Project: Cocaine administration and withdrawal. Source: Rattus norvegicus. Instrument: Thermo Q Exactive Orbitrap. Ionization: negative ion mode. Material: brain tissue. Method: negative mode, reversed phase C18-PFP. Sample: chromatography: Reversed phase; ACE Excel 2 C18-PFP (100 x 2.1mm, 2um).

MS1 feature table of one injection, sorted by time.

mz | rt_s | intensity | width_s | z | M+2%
605.1 | 204 | 1.7e4 | 3 | 1 | 17
322.2 | 204 | 1.5e4 | 2 | 1 | -
931.5 | 204 | 6.9e3 | 4 | - | -
627.1 | 204 | 6.4e3 | 3 | 1 | -
935.3 | 205 | 2.4e4 | 4 | 1 | -
255.3 | 205 | 1.5e4 | 5 | - | -
946.0 | 205 | 7.2e3 | 3 | 1 | -
488.3 | 205 | 7.0e3 | 2 | 1 | -
815.2 | 205 | 6.1e3 | 3 | 1 | -
932.2 | 205 | 1.3e4 | 4 | - | -
978.2 | 205 | 6.1e3 | 6 | - | -
451.3 | 205 | 6.1e3 | 2 | 1 | -
281.2 | 206 | 1.4e4 | 3 | 1 | -
787.8 | 206 | 6.8e3 | 2 | 1 | -
927.0 | 206 | 6.2e3 | 3 | - | -
513.2 | 206 | 5.7e3 | 2 | - | -
201.1 | 206 | 5.6e3 | 4 | - | -
879.5 | 206 | 4.9e3 | 3 | - | -
324.1 | 206 | 1.6e4 | 3 | 1 | -
752.3 | 206 | 1.0e4 | 4 | 1 | -
818.4 | 206 | 6.8e3 | 2 | - | -
829.5 | 206 | 5.1e3 | 2 | - | -
809.7 | 207 | 1.4e4 | 3 | - | -
951.9 | 207 | 1.3e4 | 3 | - | -
996.2 | 207 | 1.0e4 | 2 | - | -
774.1 | 207 | 9.9e3 | 3 | - | -
939.6 | 207 | 7.0e3 | 3 | - | -
324.3 | 207 | 5.5e3 | 4 | - | -
993.7 | 207 | 1.7e4 | 2 | 1 | -
978.9 | 207 | 1.2e4 | 4 | 1 | -
634.5 | 207 | 1.2e4 | 2 | 1 | -
948.0 | 207 | 9.4e3 | 4 | 1 | -
983.0 | 207 | 9.2e3 | 2 | - | -
990.5 | 207 | 7.2e3 | 3 | - | -
381.3 | 207 | 6.8e3 | 2 | - | -
962.7 | 207 | 5.4e3 | 3 | - | -
824.8 | 208 | 2.4e4 | 3 | - | -
937.3 | 208 | 2.3e4 | 4 | - | -
936.6 | 208 | 1.7e4 | 4 | - | -
906.1 | 208 | 1.3e4 | 3 | 1 | -
861.5 | 208 | 1.3e4 | 3 | 1 | -
659.7 | 208 | 1.0e4 | 2 | 1 | -
926.6 | 208 | 8.2e3 | 2 | - | -
866.7 | 208 | 6.7e3 | 3 | - | -
312.2 | 208 | 5.4e3 | 3 | - | -
825.4 | 209 | 1.4e4 | 3 | - | -
908.2 | 209 | 6.3e3 | 5 | - | -
386.3 | 209 | 1.1e4 | 2 | 1 | 22
792.0 | 209 | 9.8e3 | 2 | - | -
938.8 | 209 | 9.7e3 | 5 | - | -
680.7 | 209 | 5.5e3 | 3 | - | -
709.0 | 209 | 9.7e3 | 2 | - | -
328.6 | 210 | 1.1e4 | 3 | - | -
195.1 | 210 | 9.3e3 | 4 | 1 | -
792.4 | 210 | 7.3e3 | 4 | - | -
323.2 | 210 | 6.7e3 | 3 | - | -
431.3 | 210 | 6.0e3 | 2 | - | -
351.3 | 210 | 5.4e3 | 3 | - | -
798.8 | 210 | 1.4e4 | 2 | 1 | -
238.9 | 210 | 9.8e3 | 3 | - | -
778.3 | 210 | 7.4e3 | 2 | - | -
854.3 | 210 | 5.0e3 | 3 | - | -
853.5 | 210 | 4.9e3 | 11 | - | -
372.3 | 211 | 6.4e3 | 4 | - | -
849.3 | 211 | 2.7e4 | 3 | - | -
723.2 | 211 | 2.6e4 | 4 | 1 | -
375.1 | 211 | 1.6e4 | 2 | - | -
578.4 | 211 | 1.2e4 | 3 | 1 | -
679.6 | 212 | 2.5e4 | 2 | - | -
415.3 | 212 | 1.5e4 | 2 | 1 | -
207.1 | 212 | 1.4e4 | 2 | 1 | -
738.8 | 212 | 6.2e3 | 3 | - | -
872.7 | 212 | 6.1e3 | 4 | 1 | -
774.2 | 212 | 3.2e4 | 3 | 1 | -
708.4 | 212 | 2.0e4 | 2 | - | -
619.0 | 212 | 1.5e4 | 2 | 1 | -
873.1 | 212 | 9.9e3 | 3 | 1 | -
360.1 | 213 | 8.0e3 | 2 | 1 | -
377.2 | 213 | 7.6e3 | 2 | - | -
431.3 | 213 | 5.1e3 | 2 | - | -
344.1 | 214 | 5.9e3 | 2 | - | -
375.1 | 214 | 1.1e4 | 2 | - | -
376.1 | 214 | 5.6e3 | 2 | - | -
997.6 | 215 | 1.3e4 | 3 | - | -
598.2 | 215 | 1.6e4 | 2 | 1 | 6
755.9 | 215 | 1.3e4 | 3 | - | -
903.1 | 215 | 7.9e3 | 3 | - | -
892.2 | 215 | 5.5e3 | 3 | - | -
527.0 | 216 | 2.0e4 | 2 | 1 | 10
473.4 | 216 | 9.8e3 | 2 | 1 | -
489.5 | 216 | 8.1e3 | 2 | 1 | -
755.5 | 216 | 5.0e3 | 2 | - | -
487.4 | 216 | 2.0e4 | 2 | 1 | -
457.2 | 217 | 1.5e4 | 2 | 1 | -
865.2 | 217 | 6.3e3 | 2 | 1 | -
997.0 | 217 | 4.9e3 | 5 | - | -
816.5 | 218 | 1.4e4 | 2 | 1 | -
794.6 | 218 | 1.4e4 | 4 | 1 | -
983.7 | 218 | 6.2e3 | 3 | - | -
228.5 | 218 | 5.0e3 | 2 | - | -
